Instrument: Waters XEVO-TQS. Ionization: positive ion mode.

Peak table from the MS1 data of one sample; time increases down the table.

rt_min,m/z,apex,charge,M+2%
1.55,239.277,5.9e6,-,-
1.55,382.192,3.6e6,-,-
1.58,194.773,4.6e6,-,-
1.58,382.128,4.4e6,-,-
1.58,382.384,3.8e6,-,-
1.58,73.675,2.9e6,-,-
1.61,108.962,1.1e7,-,-
1.61,109.026,8.7e6,-,-
1.61,109.218,7.9e6,-,-
1.61,108.898,7.9e6,-,-
1.61,109.282,7.8e6,-,-
1.61,195.221,7.2e6,-,-
1.61,109.090,7.2e6,-,-
1.61,108.834,6.3e6,-,-
1.61,109.154,6.2e6,-,-
1.61,195.093,5.7e6,-,-
1.61,194.901,5.3e6,-,-
1.61,194.837,4.8e6,-,-
1.61,73.995,4.6e6,-,-
1.61,382.320,4.0e6,-,-
1.61,221.860,3.9e6,-,-
1.61,294.600,3.5e6,-,-
1.61,237.292,3.5e6,-,-
1.61,221.091,3.1e6,-,-
1.65,227.367,1.4e7,-,-
1.65,227.239,1.4e7,-,-
1.65,227.303,1.4e7,-,-
1.65,227.046,1.4e7,-,-
1.65,227.110,1.3e7,-,-
1.65,227.175,1.3e7,-,-
1.65,226.854,1.2e7,-,-
1.65,226.790,1.2e7,-,-
1.65,226.982,1.1e7,-,-
1.65,227.431,1.1e7,-,-
1.65,227.495,1.0e7,-,-
1.65,227.623,5.8e6,-,-
1.65,148.923,4.2e6,-,-
1.65,221.924,4.2e6,-,-
1.65,114.021,4.2e6,-,-
1.65,114.085,3.6e6,-,-
1.65,74.059,3.5e6,-,-
1.65,171.144,2.9e6,-,-
1.68,283.011,1.3e7,-,-
1.68,283.203,1.2e7,-,-
1.68,283.075,1.1e7,-,-
1.68,283.331,1.1e7,-,-
1.68,283.267,1.0e7,-,-
1.68,206.876,8.4e6,-,-
1.68,282.819,8.0e6,-,-
1.68,206.940,6.7e6,-,-
1.68,300.171,5.5e6,-,-
1.68,207.004,5.5e6,-,-
1.68,226.598,4.7e6,-,-
1.72,344.223,1.4e7,-,-
1.72,344.159,1.4e7,-,-
1.72,344.031,1.3e7,-,-
1.72,343.903,1.2e7,-,-
1.72,343.967,1.2e7,-,-
1.72,327.128,1.2e7,-,-
1.72,327.064,1.1e7,-,-
1.72,326.871,1.1e7,-,-
1.72,195.029,6.2e6,-,-
1.72,195.157,6.0e6,-,-
1.72,343.647,5.9e6,-,-
1.72,144.184,5.3e6,-,-
1.72,237.100,5.2e6,-,-
1.72,236.587,4.7e6,-,-
1.72,194.645,4.6e6,-,-
1.72,194.709,4.5e6,-,-
1.72,237.164,4.5e6,-,-
1.72,161.090,3.6e6,-,-
1.75,344.095,1.3e7,-,-
1.75,147.514,1.2e7,-,-
1.75,148.026,1.1e7,-,-
1.75,327.448,1.0e7,-,-
1.75,195.349,5.2e6,-,-
1.75,195.285,5.1e6,-,-
1.75,194.965,5.0e6,-,-
1.75,195.413,4.1e6,-,-
1.75,193.941,3.8e6,-,-
1.78,297.994,5.0e7,-,-
1.78,298.186,4.6e7,-,-
1.78,297.930,4.2e7,-,-
1.78,298.122,4.2e7,-,-
1.78,298.058,4.2e7,-,-
1.78,298.250,4.0e7,-,-
1.78,297.674,3.9e7,-,-
1.78,297.802,3.8e7,-,-
1.78,298.314,3.7e7,-,-
1.78,297.738,3.6e7,-,-
1.78,297.866,3.6e7,-,-
1.78,298.378,3.4e7,-,-
1.78,297.610,3.1e7,-,-
1.78,298.442,2.5e7,-,-
1.78,297.546,1.8e7,-,-
1.78,237.548,7.5e6,-,-
1.78,238.380,5.1e6,-,-
1.78,148.794,3.4e6,-,-
1.82,344.351,1.4e7,-,-
1.82,344.479,1.3e7,-,-
1.82,344.287,1.2e7,-,-
1.82,343.839,1.2e7,-,-
1.82,327.192,1.1e7,-,-
1.82,327.000,1.1e7,-,-
1.82,327.320,1.0e7,-,-
1.82,327.256,1.0e7,-,-
1.82,343.775,8.8e6,-,-
1.82,344.543,8.5e6,-,-
1.82,326.743,8.3e6,-,-
1.82,148.154,8.1e6,-,-
1.82,207.260,5.3e6,-,-
1.82,144.120,3.2e6,-,-
1.85,146.361,2.7e7,-,-
1.85,233.578,2.1e7,-,-
1.85,147.834,1.0e7,-,-
1.85,275.071,1.0e7,-,-
1.85,275.199,9.4e6,-,-
1.85,275.135,8.2e6,-,-
1.85,275.263,7.7e6,-,-
1.85,275.007,7.3e6,-,-
1.85,274.815,6.8e6,-,-
1.85,238.188,6.2e6,-,-
1.85,103.839,5.2e6,-,-
1.85,274.751,5.1e6,-,-
1.85,103.903,4.8e6,-,-
1.85,381.744,4.0e6,-,-
1.85,123.371,3.4e6,-,-
1.89,144.440,1.3e8,-,-
1.89,145.400,9.3e7,-,-
1.89,388.210,2.6e7,-,-
1.89,388.018,2.5e7,-,-
1.89,236.075,2.5e7,-,-
1.89,388.338,2.4e7,-,-
1.89,388.274,2.3e7,-,-
1.89,145.785,1.7e7,-,-
1.89,187.921,1.4e7,-,-
1.89,187.985,1.3e7,-,-
1.89,188.177,1.2e7,-,-
1.89,187.857,1.2e7,-,-
1.89,188.049,1.2e7,-,-
1.89,188.241,9.8e6,-,-
1.89,187.665,9.6e6,-,-
1.89,188.113,9.6e6,-,-
1.89,292.808,7.1e6,-,-
1.89,293.256,5.8e6,-,-
1.89,382.256,3.5e6,-,-
1.89,170.887,3.4e6,-,-
1.92,145.913,2.1e7,-,-
1.92,387.826,1.7e7,-,-
1.92,147.642,8.3e6,-,-
1.92,192.019,7.9e6,-,-
1.92,192.148,7.6e6,-,-
1.92,237.932,7.6e6,-,-
1.92,237.612,7.5e6,-,-
1.92,191.891,7.1e6,-,-
1.92,191.955,7.0e6,-,-
1.92,237.036,6.8e6,-,-
1.92,237.420,6.6e6,-,-
1.92,192.212,6.6e6,-,-
1.92,237.356,5.8e6,-,-
1.92,192.083,5.6e6,-,-
1.92,191.827,5.2e6,-,-
1.92,236.972,4.8e6,-,-
1.92,237.228,4.6e6,-,-
1.92,236.780,3.8e6,-,-
1.92,295.369,3.8e6,-,-
1.92,236.651,3.6e6,-,-
1.92,293.448,3.6e6,-,-
1.92,73.739,2.9e6,-,-
1.92,280.706,2.5e6,-,-
1.95,145.465,4.1e7,-,-
1.95,388.530,1.9e7,-,-
1.95,387.890,1.8e7,-,-
1.95,236.331,1.2e7,-,-
1.95,370.859,8.8e6,-,-
1.95,370.987,7.9e6,-,-
1.95,371.051,7.7e6,-,-
1.95,238.060,7.6e6,-,-
1.95,370.795,7.5e6,-,-
1.95,148.282,6.9e6,-,-
1.95,235.307,6.8e6,-,-
1.95,144.248,6.8e6,-,-
1.95,295.177,5.4e6,-,-
1.95,295.433,4.3e6,-,-
1.95,236.716,4.2e6,-,-
1.95,294.664,4.2e6,-,-
1.95,322.838,3.6e6,-,-
1.99,147.130,1.3e8,-,-
1.99,146.553,1.1e8,-,-
1.99,147.258,1.1e8,-,-
1.99,146.105,1.9e7,-,-
1.99,146.297,1.8e7,-,-
1.99,146.041,1.8e7,-,-
1.99,236.267,1.7e7,-,-
1.99,148.090,9.4e6,-,-
1.99,147.706,9.3e6,-,-
1.99,235.243,3.9e6,-,-
1.99,281.090,3.7e6,-,-
1.99,382.128,3.5e6,-,-
2.02,147.065,1.3e8,-,-
